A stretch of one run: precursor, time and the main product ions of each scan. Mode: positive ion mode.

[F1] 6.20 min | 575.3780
ms2 <- data.frame(productMz = c(196.0706, 266.8484, 392.2016, 400.3282, 410.2327, 555.9808, 557.1292, 572.9894, 573.3188, 575.3792),
  i = c(7, 8, 7, 7, 10, 7, 7, 6, 8, 100))

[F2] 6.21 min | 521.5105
ms2 <- data.frame(productMz = c(117.9984, 471.2327, 479.0986, 498.4977, 498.9882, 507.4973, 507.9919, 508.4944, 519.0303, 519.5115),
  i = c(13, 11, 10, 55, 13, 100, 38, 12, 12, 11))

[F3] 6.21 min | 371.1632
ms2 <- data.frame(productMz = c(99.9874, 167.1428, 206.1536, 242.0963, 255.8694, 283.2651, 296.8372, 337.2117, 356.0403, 371.1657),
  i = c(20, 18, 19, 28, 19, 30, 19, 17, 18, 100))

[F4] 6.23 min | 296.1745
ms2 <- data.frame(productMz = c(140.0438, 168.0554, 231.9422, 242.9013, 248.8690, 250.9035, 266.9652, 275.8958, 279.2815, 296.1732),
  i = c(22, 21, 26, 22, 22, 21, 24, 23, 27, 100))

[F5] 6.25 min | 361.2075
ms2 <- data.frame(productMz = c(167.0279, 242.0881, 254.9128, 264.9089, 280.9273, 287.1644, 315.1832, 320.1004, 357.0390, 361.2105),
  i = c(37, 38, 39, 40, 42, 34, 54, 31, 37, 100))

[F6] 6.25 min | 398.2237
ms2 <- data.frame(productMz = c(119.0849, 187.9117, 205.0707, 267.1205, 270.1014, 308.9018, 315.1844, 381.1575, 389.2219, 398.2216),
  i = c(29, 25, 30, 28, 25, 37, 31, 25, 23, 100))

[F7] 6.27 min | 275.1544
ms2 <- data.frame(productMz = c(81.0702, 233.9325, 239.1243, 240.9187, 243.1270, 248.9491, 256.2630, 257.1405, 257.2417, 275.1541),
  i = c(3, 7, 5, 3, 5, 4, 3, 26, 6, 100))

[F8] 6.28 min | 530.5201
ms2 <- data.frame(productMz = c(133.0910, 204.0602, 271.9287, 433.8395, 475.2837, 477.0679, 498.5019, 507.4890, 507.8250, 521.2745),
  i = c(40, 42, 53, 42, 35, 36, 54, 100, 35, 39))

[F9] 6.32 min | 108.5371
ms2 <- data.frame(productMz = c(77.9993, 79.0202, 88.0223, 91.0265, 95.0351, 98.0140),
  i = c(15, 97, 100, 59, 68, 61))

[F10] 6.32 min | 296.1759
ms2 <- data.frame(productMz = c(95.0836, 131.0011, 168.0549, 177.0609, 187.0982, 223.0514, 262.1486, 277.2167, 279.2301, 296.1742),
  i = c(12, 11, 30, 81, 8, 19, 8, 8, 33, 100))

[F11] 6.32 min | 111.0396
ms2 <- data.frame(productMz = c(88.0211, 99.0125),
  i = c(100, 78))

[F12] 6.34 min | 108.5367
ms2 <- data.frame(productMz = c(81.5242, 90.5031, 90.5256, 97.0312, 98.5112, 98.6305, 99.5320, 107.0172, 108.5375),
  i = c(17, 4, 60, 47, 56, 3, 100, 15, 14))

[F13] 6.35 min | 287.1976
ms2 <- data.frame(productMz = c(220.9540, 240.9248, 246.8998, 265.1341, 269.9245, 277.8560, 287.1973),
  i = c(10, 10, 9, 12, 15, 10, 100))

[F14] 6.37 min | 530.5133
ms2 <- data.frame(productMz = c(144.0776, 177.1127, 191.1035, 270.0824, 375.8702, 380.3412, 443.1278, 482.4727, 498.5116, 507.4922),
  i = c(31, 33, 38, 40, 30, 33, 30, 31, 32, 100))

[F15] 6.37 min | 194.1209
ms2 <- data.frame(productMz = c(130.9967, 138.9376, 158.9715, 161.0887, 174.9684, 174.9892, 176.9778, 185.9511),
  i = c(20, 42, 36, 44, 34, 27, 100, 51))

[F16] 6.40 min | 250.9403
ms2 <- data.frame(productMz = c(198.9321, 212.9060, 214.9190, 219.9486, 223.0459, 229.9914, 230.9280, 232.9267, 234.9491, 250.9403),
  i = c(9, 9, 15, 10, 16, 12, 16, 15, 41, 100))

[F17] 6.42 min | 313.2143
ms2 <- data.frame(productMz = c(205.1990, 251.9105, 256.1116, 273.8825, 292.9068, 294.8701, 298.2509, 303.8984, 304.1956, 313.2138),
  i = c(10, 10, 16, 11, 13, 12, 13, 12, 14, 100))

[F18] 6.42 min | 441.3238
ms2 <- data.frame(productMz = c(197.9743, 205.0380, 252.1006, 269.1146, 274.1864, 276.8578, 381.2849, 431.0195, 438.5195, 441.3218),
  i = c(13, 13, 21, 11, 14, 16, 16, 14, 18, 100))

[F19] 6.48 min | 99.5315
ms2 <- data.frame(productMz = c(79.0196, 80.0130, 87.0063, 88.0238, 97.0290),
  i = c(27, 6, 13, 100, 33))

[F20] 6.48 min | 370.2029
ms2 <- data.frame(productMz = c(121.0268, 149.0226, 150.0282, 151.0319, 177.1121, 233.1171, 247.0826, 268.1001, 280.9450, 355.2803),
  i = c(7, 100, 34, 7, 7, 17, 7, 11, 8, 6))

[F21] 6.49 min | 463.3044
ms2 <- data.frame(productMz = c(177.1118, 196.0642, 242.9010, 308.9088, 314.2776, 340.0703, 391.1711, 433.8644, 460.2638, 463.3011),
  i = c(11, 16, 9, 9, 9, 8, 8, 9, 8, 100))

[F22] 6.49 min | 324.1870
ms2 <- data.frame(productMz = c(168.0513, 177.0635, 205.0365, 240.8770, 263.0794, 281.8976, 283.1696, 301.1721, 316.6875, 324.1841),
  i = c(36, 37, 61, 49, 55, 34, 57, 60, 36, 100))

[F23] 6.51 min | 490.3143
ms2 <- data.frame(productMz = c(340.7217, 376.9461, 385.7036, 432.2521, 435.8177, 455.3253, 487.3037, 487.8079, 488.8007, 490.3127),
  i = c(7, 7, 11, 11, 6, 6, 9, 7, 7, 100))

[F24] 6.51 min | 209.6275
ms2 <- data.frame(productMz = c(95.0911, 109.1029, 123.1125, 123.1331, 130.9967, 164.9259, 167.0217, 173.9262, 198.1239, 201.9489),
  i = c(61, 22, 24, 26, 24, 34, 79, 24, 100, 28))

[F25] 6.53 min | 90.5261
ms2 <- data.frame(productMz = c(79.0174, 79.0784, 88.0208, 88.4490),
  i = c(100, 35, 33, 12))

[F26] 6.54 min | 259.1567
ms2 <- data.frame(productMz = c(130.9994, 140.0372, 149.0168, 149.0445, 200.0771, 205.0403, 218.0399, 219.1506, 251.0831, 259.1536),
  i = c(62, 27, 24, 45, 22, 28, 21, 21, 26, 100))

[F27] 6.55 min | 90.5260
ms2 <- data.frame(productMz = c(79.0170, 81.5195, 88.0236),
  i = c(100, 87, 60))

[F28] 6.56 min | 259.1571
ms2 <- data.frame(productMz = c(140.0420, 152.9887, 171.0306, 205.0321, 205.1122, 217.1441, 221.9349, 223.0478, 231.0507, 259.1560),
  i = c(26, 20, 18, 27, 22, 20, 25, 28, 21, 100))

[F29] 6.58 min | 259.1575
ms2 <- data.frame(productMz = c(140.0438, 141.0456, 149.0405, 160.0836, 171.0333, 217.0822, 218.0944, 223.0500, 230.9255, 259.1560),
  i = c(36, 18, 12, 15, 12, 13, 10, 32, 11, 100))

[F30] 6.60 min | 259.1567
ms2 <- data.frame(productMz = c(131.0361, 140.0401, 149.0474, 175.0282, 187.0249, 204.1254, 205.0359, 223.0455, 237.0633, 259.1548),
  i = c(19, 33, 9, 9, 10, 11, 19, 10, 24, 100))

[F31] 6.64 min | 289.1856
ms2 <- data.frame(productMz = c(135.0433, 163.1561, 169.0655, 220.9331, 233.0652, 233.9008, 234.9804, 259.8874, 277.0960, 289.1827),
  i = c(19, 23, 19, 24, 24, 18, 18, 20, 22, 100))

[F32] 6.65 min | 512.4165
ms2 <- data.frame(productMz = c(250.9127, 255.0379, 268.8443, 327.1993, 351.8713, 495.3817, 496.3876, 498.4951, 498.9925, 507.4973),
  i = c(38, 27, 35, 31, 36, 100, 37, 49, 35, 87))

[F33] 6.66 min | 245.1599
ms2 <- data.frame(productMz = c(139.0493, 161.0638, 194.9030, 195.9341, 202.9296, 212.9217, 225.0646, 226.1288, 233.0714, 245.1598),
  i = c(44, 47, 47, 38, 71, 46, 79, 45, 35, 100))

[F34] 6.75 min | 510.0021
ms2 <- data.frame(productMz = c(89.0582, 133.0880, 223.9333, 404.9909, 451.4955, 461.2846, 478.8144, 489.8025, 491.4785, 498.4889),
  i = c(51, 68, 56, 59, 56, 53, 51, 50, 59, 100))

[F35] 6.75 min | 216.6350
ms2 <- data.frame(productMz = c(123.1150, 133.0371, 149.0232, 156.0488, 167.0257, 174.9752, 215.0869, 215.1179),
  i = c(77, 88, 78, 69, 77, 100, 73, 24))

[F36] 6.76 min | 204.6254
ms2 <- data.frame(productMz = c(95.0843, 121.1015, 129.0183, 131.0014, 167.0270, 169.0291, 169.1615, 177.0108, 196.1276, 202.1176),
  i = c(22, 26, 22, 90, 100, 20, 33, 36, 23, 19))

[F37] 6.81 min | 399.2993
ms2 <- data.frame(productMz = c(235.0790, 283.0901, 283.8875, 308.9049, 339.2234, 339.2682, 340.2722, 340.3512, 397.2770, 399.3004),
  i = c(6, 6, 8, 6, 7, 100, 33, 7, 15, 18))

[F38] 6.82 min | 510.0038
ms2 <- data.frame(productMz = c(159.0496, 212.9115, 233.0779, 236.9643, 418.3202, 431.2262, 451.4841, 472.8208, 498.4914, 507.5018),
  i = c(39, 37, 44, 35, 38, 37, 37, 35, 95, 100))

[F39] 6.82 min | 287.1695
ms2 <- data.frame(productMz = c(85.1013, 168.0539, 203.9188, 223.0501, 240.9029, 242.9045, 249.8951, 259.1172, 261.0714, 273.8573),
  i = c(18, 100, 14, 19, 15, 18, 13, 12, 20, 14))

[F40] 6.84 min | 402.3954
ms2 <- data.frame(productMz = c(204.8786, 310.1536, 313.2814, 320.2102, 340.3646, 365.3731, 373.2286, 387.3094, 394.8403, 402.3928),
  i = c(8, 8, 21, 7, 23, 8, 7, 25, 7, 100))

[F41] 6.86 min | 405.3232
ms2 <- data.frame(productMz = c(85.1104, 131.0713, 313.2738, 313.3154, 350.8740, 385.1746, 387.3074, 388.3117, 389.3163, 403.4011),
  i = c(9, 13, 67, 10, 8, 9, 100, 20, 9, 32))

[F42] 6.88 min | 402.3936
ms2 <- data.frame(productMz = c(89.0567, 123.0445, 131.0717, 311.3069, 340.3590, 341.3615, 342.3596, 368.8753, 387.3015, 402.3926),
  i = c(6, 4, 5, 4, 20, 8, 4, 8, 12, 100))

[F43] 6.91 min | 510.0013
ms2 <- data.frame(productMz = c(133.0861, 177.1139, 232.1273, 427.5074, 480.4734, 498.5758, 506.8170, 507.4979, 507.9986, 508.1561),
  i = c(47, 43, 48, 50, 48, 43, 44, 100, 54, 43))

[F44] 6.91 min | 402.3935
ms2 <- data.frame(productMz = c(139.1156, 239.2453, 251.1113, 280.8557, 294.3133, 340.3557, 366.3706, 377.3116, 400.3140, 402.3925),
  i = c(7, 4, 7, 4, 6, 28, 4, 5, 14, 100))

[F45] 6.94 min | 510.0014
ms2 <- data.frame(productMz = c(177.1136, 229.1240, 317.1249, 357.1743, 380.8850, 395.4837, 482.8118, 498.5010, 507.4781, 507.5120),
  i = c(48, 44, 37, 43, 39, 44, 54, 100, 47, 62))

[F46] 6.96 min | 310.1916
ms2 <- data.frame(productMz = c(147.1200, 177.0587, 221.0352, 242.9298, 272.8852, 275.0147, 275.2052, 279.0702, 285.1766, 310.1892),
  i = c(44, 92, 28, 35, 44, 40, 32, 70, 33, 100))

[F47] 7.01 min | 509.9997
ms2 <- data.frame(productMz = c(240.1056, 310.8293, 350.9671, 372.1878, 445.2848, 451.4900, 464.0431, 465.5390, 498.4925, 507.4942),
  i = c(39, 39, 48, 43, 37, 51, 36, 35, 54, 100))

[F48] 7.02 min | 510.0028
ms2 <- data.frame(productMz = c(109.0992, 343.8938, 357.0269, 415.3387, 489.4911, 498.4992, 501.7969, 507.3227, 507.5237, 507.9860),
  i = c(60, 38, 35, 43, 35, 100, 33, 44, 44, 40))

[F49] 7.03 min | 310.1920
ms2 <- data.frame(productMz = c(168.0582, 171.1457, 177.0608, 224.8901, 247.2099, 260.9145, 262.9273, 272.8763, 279.0736, 310.1940),
  i = c(25, 27, 75, 21, 24, 32, 16, 25, 12, 100))

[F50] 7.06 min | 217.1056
ms2 <- data.frame(productMz = c(140.9238, 150.0240, 167.0289, 200.9261, 217.1045),
  i = c(4, 2, 16, 17, 100))

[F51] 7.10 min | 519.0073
ms2 <- data.frame(productMz = c(133.0846, 226.9026, 232.1350, 233.0835, 265.1650, 294.9120, 320.9258, 405.8222, 434.4935, 507.4891),
  i = c(49, 45, 45, 49, 59, 80, 100, 55, 49, 95))

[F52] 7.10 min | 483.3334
ms2 <- data.frame(productMz = c(117.0934, 254.9074, 311.8189, 329.8906, 344.8294, 401.0484, 437.2242, 472.2236, 479.2345, 483.3315),
  i = c(8, 7, 6, 6, 7, 5, 11, 7, 6, 100))

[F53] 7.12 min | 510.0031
ms2 <- data.frame(productMz = c(101.0618, 133.0848, 210.1213, 237.2239, 249.0098, 340.9830, 448.3009, 451.4843, 498.4868, 507.4956),
  i = c(34, 82, 34, 33, 39, 33, 34, 38, 100, 60))

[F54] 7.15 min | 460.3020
ms2 <- data.frame(productMz = c(188.1030, 239.2359, 306.1596, 313.2711, 314.2744, 361.8773, 443.3358, 457.7993, 458.3324, 460.2987),
  i = c(34, 32, 32, 69, 49, 34, 100, 36, 50, 91))

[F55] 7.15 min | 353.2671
ms2 <- data.frame(productMz = c(125.1319, 153.0185, 203.0164, 222.9266, 293.1920, 311.1887, 312.1953, 323.7111, 326.9164, 329.2002),
  i = c(53, 61, 49, 74, 61, 82, 64, 61, 47, 100))

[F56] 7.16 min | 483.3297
ms2 <- data.frame(productMz = c(89.0593, 168.1030, 242.9866, 259.1047, 301.1199, 415.2562, 446.9185, 447.2913, 480.4214, 483.3289),
  i = c(3, 1, 2, 1, 1, 1, 1, 1, 2, 100))

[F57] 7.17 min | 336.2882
ms2 <- data.frame(productMz = c(137.1291, 196.0641, 255.0843, 299.1795, 303.0607, 311.1875, 312.1971, 319.3067, 329.2420, 330.2076),
  i = c(62, 61, 74, 61, 88, 100, 59, 78, 57, 57))

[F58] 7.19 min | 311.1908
ms2 <- data.frame(productMz = c(149.0141, 240.8878, 259.1254, 269.1760, 293.1777, 295.2123, 308.9139, 309.1335, 309.2388, 311.1895),
  i = c(11, 6, 11, 15, 27, 9, 7, 6, 8, 100))

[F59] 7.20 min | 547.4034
ms2 <- data.frame(productMz = c(89.0585, 133.0880, 177.1119, 233.1720, 293.1779, 311.1880, 312.1913, 329.1992, 545.4026, 547.4036),
  i = c(19, 10, 12, 10, 20, 100, 10, 61, 39, 30))

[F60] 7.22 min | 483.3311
ms2 <- data.frame(productMz = c(87.0502, 218.1085, 227.0793, 310.8269, 315.2238, 393.9344, 438.8417, 464.8121, 467.1122, 483.3298),
  i = c(3, 2, 2, 2, 2, 5, 2, 3, 3, 100))

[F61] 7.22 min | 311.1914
ms2 <- data.frame(productMz = c(109.1027, 155.1812, 169.1182, 266.1136, 269.1351, 292.9203, 293.1795, 294.1781, 300.9671, 311.1893),
  i = c(17, 19, 16, 15, 13, 21, 26, 16, 16, 100))

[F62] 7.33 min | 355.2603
ms2 <- data.frame(productMz = c(240.9179, 247.2404, 265.2531, 281.1452, 283.2600, 308.9060, 338.8690, 339.2853, 345.2302, 355.2580),
  i = c(14, 19, 72, 11, 13, 15, 19, 30, 10, 100))

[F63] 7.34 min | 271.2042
ms2 <- data.frame(productMz = c(187.0280, 249.1006, 268.9566, 271.2011),
  i = c(9, 8, 13, 100))

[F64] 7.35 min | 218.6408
ms2 <- data.frame(productMz = c(93.0689, 135.1190, 166.8051, 167.0209, 178.1947, 181.1136, 200.9240, 207.1227, 216.1381, 217.1032),
  i = c(34, 31, 17, 100, 5, 32, 20, 25, 21, 78))

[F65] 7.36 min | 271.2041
ms2 <- data.frame(productMz = c(153.1324, 203.9178, 229.1562, 234.9490, 239.9356, 250.1464, 258.1065, 271.2037),
  i = c(32, 32, 22, 5, 26, 32, 43, 100))

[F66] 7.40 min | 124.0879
ms2 <- data.frame(productMz = c(123.0907, 124.0416, 124.0857),
  i = c(13, 21, 100))

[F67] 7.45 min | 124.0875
ms2 <- data.frame(productMz = c(124.0347, 124.0885),
  i = c(10, 100))

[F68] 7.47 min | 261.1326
ms2 <- data.frame(productMz = c(217.1512, 232.9049, 261.1302),
  i = c(2, 11, 100))

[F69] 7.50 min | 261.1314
ms2 <- data.frame(productMz = c(203.1248, 208.0896, 231.9094, 261.1296),
  i = c(15, 3, 17, 100))

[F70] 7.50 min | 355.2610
ms2 <- data.frame(productMz = c(125.1344, 131.0900, 254.1442, 290.8968, 308.9106, 331.2211, 338.8693, 343.6973, 353.2659, 355.2645),
  i = c(7, 7, 7, 7, 13, 12, 8, 9, 8, 100))

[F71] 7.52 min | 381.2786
ms2 <- data.frame(productMz = c(169.1189, 207.1715, 252.2383, 278.8696, 317.8607, 333.1735, 344.1406, 350.9245, 362.9001, 381.2737),
  i = c(9, 20, 11, 12, 17, 11, 10, 12, 8, 100))

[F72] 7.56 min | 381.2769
ms2 <- data.frame(productMz = c(165.1625, 196.1392, 239.9351, 291.2652, 312.8739, 313.2092, 314.8640, 365.3291, 381.2777),
  i = c(8, 6, 5, 4, 7, 5, 6, 6, 100))

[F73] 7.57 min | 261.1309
ms2 <- data.frame(productMz = c(175.0840, 220.1100, 245.2200, 251.2453, 261.1294),
  i = c(12, 5, 11, 8, 100))

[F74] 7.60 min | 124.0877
ms2 <- data.frame(productMz = c(123.0177, 123.1042, 124.0389, 124.0882),
  i = c(16, 10, 23, 100))

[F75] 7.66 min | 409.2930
ms2 <- data.frame(productMz = c(172.9934, 215.1797, 240.1094, 250.1754, 264.1698, 266.1735, 292.8966, 349.2663, 407.1722, 409.2907),
  i = c(3, 5, 5, 10, 3, 3, 4, 3, 3, 100))

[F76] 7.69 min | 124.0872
ms2 <- data.frame(productMz = c(83.0581, 124.0873),
  i = c(11, 100))

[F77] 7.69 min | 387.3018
ms2 <- data.frame(productMz = c(84.9646, 131.0697, 239.2344, 257.1404, 318.1911, 339.2194, 357.2299, 368.8729, 385.3157, 385.3498),
  i = c(36, 78, 100, 47, 63, 84, 46, 50, 54, 66))

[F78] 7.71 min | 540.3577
ms2 <- data.frame(productMz = c(133.0881, 210.1105, 221.1344, 283.1548, 284.9765, 407.8462, 498.4727, 507.4961, 530.3709, 540.3552),
  i = c(10, 12, 12, 8, 8, 13, 8, 11, 8, 100))

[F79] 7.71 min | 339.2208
ms2 <- data.frame(productMz = c(175.0782, 223.0980, 237.0405, 249.2256, 270.8862, 283.1272, 312.8725, 321.2161, 322.1028, 339.2227),
  i = c(22, 15, 10, 15, 12, 7, 10, 29, 15, 100))

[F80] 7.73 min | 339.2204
ms2 <- data.frame(productMz = c(171.8043, 209.0636, 295.1457, 321.2090, 321.2245, 324.9160, 339.2231),
  i = c(3, 9, 2, 6, 7, 1, 100))

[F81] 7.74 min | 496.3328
ms2 <- data.frame(productMz = c(133.0852, 232.9440, 239.0931, 298.1827, 357.2152, 390.8566, 393.3290, 401.8568, 487.7747, 496.3293),
  i = c(25, 17, 11, 14, 15, 14, 13, 11, 11, 100))

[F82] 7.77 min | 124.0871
ms2 <- data.frame(productMz = c(83.0639, 124.0876),
  i = c(11, 100))

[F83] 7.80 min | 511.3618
ms2 <- data.frame(productMz = c(183.0989, 250.1965, 293.8651, 331.2081, 489.4814, 498.4980, 502.3405, 507.5155, 509.2601, 511.3597),
  i = c(3, 3, 4, 3, 2, 4, 3, 6, 3, 100))

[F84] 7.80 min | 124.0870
ms2 <- data.frame(productMz = c(123.0825, 123.0958, 124.0870),
  i = c(5, 10, 100))

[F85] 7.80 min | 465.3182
ms2 <- data.frame(productMz = c(212.9889, 253.9235, 302.9883, 330.8971, 350.8643, 372.0942, 407.3209, 410.8346, 428.8607, 465.3217),
  i = c(55, 35, 30, 29, 47, 33, 32, 58, 29, 100))

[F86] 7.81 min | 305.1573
ms2 <- data.frame(productMz = c(91.2491, 290.8744, 305.1584),
  i = c(3, 15, 100))

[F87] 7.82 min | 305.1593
ms2 <- data.frame(productMz = c(305.1609, 305.2410),
  i = c(100, 10))

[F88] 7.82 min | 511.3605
ms2 <- data.frame(productMz = c(125.0947, 133.0899, 248.1550, 313.2717, 328.2843, 491.3810, 498.4866, 507.5028, 509.3397, 511.3549),
  i = c(8, 12, 13, 10, 11, 10, 8, 26, 19, 100))

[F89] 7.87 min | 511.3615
ms2 <- data.frame(productMz = c(177.1103, 226.1280, 256.8853, 269.1250, 364.8393, 368.8860, 480.4901, 492.8421, 509.3734, 511.3611),
  i = c(9, 6, 7, 6, 7, 5, 7, 7, 6, 100))

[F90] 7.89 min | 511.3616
ms2 <- data.frame(productMz = c(89.0584, 240.9290, 348.9050, 353.2513, 427.1333, 454.9277, 494.7305, 508.0032, 508.2822, 511.3649),
  i = c(6, 5, 4, 4, 3, 5, 6, 5, 5, 100))

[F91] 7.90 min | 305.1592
ms2 <- data.frame(productMz = c(162.1060, 189.0490, 247.1456, 254.3018, 278.9224, 300.8474, 303.1823, 305.1581),
  i = c(3, 8, 8, 4, 3, 3, 12, 100))

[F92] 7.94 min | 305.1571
ms2 <- data.frame(productMz = c(117.9946, 216.9022, 303.1468, 305.1599),
  i = c(13, 10, 9, 100))

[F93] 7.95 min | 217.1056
ms2 <- data.frame(productMz = c(200.9337, 217.1023),
  i = c(17, 100))

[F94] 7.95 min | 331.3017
ms2 <- data.frame(productMz = c(230.8625, 240.9091, 287.1437, 308.8869, 310.8720, 313.8778, 329.2810, 331.3003),
  i = c(29, 5, 29, 39, 15, 34, 17, 100))

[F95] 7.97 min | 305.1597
ms2 <- data.frame(productMz = c(253.8958, 262.9198, 286.0303, 305.1608),
  i = c(20, 14, 21, 100))

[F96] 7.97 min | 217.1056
ms2 <- data.frame(productMz = c(82.9434, 157.9607, 200.9263, 217.1042),
  i = c(18, 18, 23, 100))

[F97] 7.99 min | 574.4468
ms2 <- data.frame(productMz = c(240.1665, 242.1774, 258.1676, 306.8616, 315.6993, 353.8665, 402.3428, 571.4262, 571.4658, 574.4425),
  i = c(14, 11, 26, 13, 15, 14, 21, 17, 17, 100))

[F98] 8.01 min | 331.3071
ms2 <- data.frame(productMz = c(105.0493, 167.1262, 245.2960, 294.8468, 295.2731, 314.2919),
  i = c(100, 40, 20, 36, 87, 82))

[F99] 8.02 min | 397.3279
ms2 <- data.frame(productMz = c(149.1325, 296.2995, 332.8944, 350.7757, 356.8660, 360.8329, 397.3261),
  i = c(29, 22, 14, 7, 8, 9, 100))

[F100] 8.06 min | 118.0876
ms2 <- data.frame(productMz = c(117.1093, 117.9536, 118.0690, 118.0872),
  i = c(16, 17, 18, 100))

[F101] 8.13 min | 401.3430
ms2 <- data.frame(productMz = c(163.1682, 208.1420, 211.1597, 237.0653, 303.8517, 315.2665, 375.8463, 383.3323, 385.3579, 401.3476),
  i = c(28, 19, 23, 18, 26, 25, 20, 34, 23, 100))

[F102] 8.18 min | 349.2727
ms2 <- data.frame(productMz = c(162.9072, 201.0814, 261.1297, 263.8640, 270.9017, 331.3096, 332.3073, 347.2871, 349.2693),
  i = c(16, 33, 35, 20, 31, 40, 37, 27, 100))

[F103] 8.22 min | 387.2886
ms2 <- data.frame(productMz = c(133.0853, 249.9297, 254.2450, 316.8297, 340.7802, 385.2649, 387.2860),
  i = c(12, 16, 23, 14, 6, 16, 100))

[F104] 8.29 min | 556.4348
ms2 <- data.frame(productMz = c(83.0880, 192.1039, 304.2641, 308.2195, 520.6993, 553.4096, 553.8801, 554.3744, 554.8650, 556.4348),
  i = c(9, 10, 10, 16, 9, 11, 9, 12, 31, 100))

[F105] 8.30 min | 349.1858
ms2 <- data.frame(productMz = c(131.8383, 320.9128, 331.3054, 332.3188, 347.2318, 347.3001, 349.1817),
  i = c(4, 16, 42, 15, 18, 16, 100))

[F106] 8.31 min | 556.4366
ms2 <- data.frame(productMz = c(236.2110, 308.2224, 309.2342, 322.8094, 334.2691, 553.3665, 553.8886, 554.3783, 554.9172, 556.4346),
  i = c(9, 24, 9, 7, 9, 30, 23, 15, 7, 100))

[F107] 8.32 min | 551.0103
ms2 <- data.frame(productMz = c(97.0648, 173.0726, 352.8691, 380.1648, 414.9568, 460.8185, 527.8797, 527.9922, 537.5681, 541.5250),
  i = c(62, 64, 77, 47, 49, 53, 69, 100, 79, 51))

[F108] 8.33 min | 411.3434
ms2 <- data.frame(productMz = c(80.9460, 242.9038, 268.1544, 322.3364, 379.0031, 392.7288, 409.3270, 411.3387),
  i = c(7, 8, 2, 7, 2, 4, 8, 100))

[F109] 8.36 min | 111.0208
ms2 <- data.frame(productMz = c(108.5192),
  i = c(100))

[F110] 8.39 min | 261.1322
ms2 <- data.frame(productMz = c(111.1154, 184.8828, 217.1203, 261.1309),
  i = c(7, 5, 6, 100))

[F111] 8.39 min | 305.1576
ms2 <- data.frame(productMz = c(163.9028, 218.9402, 238.9525, 286.9191, 305.1541),
  i = c(11, 9, 10, 12, 100))

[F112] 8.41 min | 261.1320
ms2 <- data.frame(productMz = c(227.7362, 234.1763, 243.2365, 261.1298),
  i = c(2, 2, 9, 100))

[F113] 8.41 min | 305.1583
ms2 <- data.frame(productMz = c(90.9746, 223.8848, 258.8840, 285.9151, 285.9856, 305.1569),
  i = c(11, 7, 7, 9, 9, 100))

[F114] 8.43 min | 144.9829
ms2 <- data.frame(productMz = c(103.9563, 121.9661, 125.0833, 144.9803),
  i = c(20, 100, 7, 75))

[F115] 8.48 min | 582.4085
ms2 <- data.frame(productMz = c(115.1102, 117.0933, 173.1528, 249.1757, 422.8296, 428.8499, 442.7814, 498.7889, 535.7148, 582.4017),
  i = c(13, 11, 9, 8, 10, 8, 9, 9, 11, 100))

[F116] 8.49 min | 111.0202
ms2 <- data.frame(productMz = c(109.0525),
  i = c(100))

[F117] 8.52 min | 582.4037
ms2 <- data.frame(productMz = c(80.9510, 231.2003, 243.1165, 308.8994, 311.2152, 386.8080, 427.3048, 560.0446, 579.9241, 582.4012),
  i = c(5, 6, 5, 4, 5, 4, 3, 5, 5, 100))

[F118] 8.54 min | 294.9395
ms2 <- data.frame(productMz = c(90.9774, 148.9583, 158.9619, 193.0811, 226.9548, 229.2349, 261.1023, 270.9758, 278.8927, 293.2263),
  i = c(38, 32, 47, 34, 100, 37, 24, 32, 34, 35))

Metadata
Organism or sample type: Homo sapiens
Mass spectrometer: maXis
Study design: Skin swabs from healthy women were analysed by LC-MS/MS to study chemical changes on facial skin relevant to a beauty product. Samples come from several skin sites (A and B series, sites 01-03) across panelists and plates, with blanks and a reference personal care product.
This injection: method: C18 reverse phase, ESI positive, maXis; material: facial skin swab; clinical group: healthy; extract: ethanol-water 1:1
Project: Shiseido skin samples
Keywords: skin, beauty products
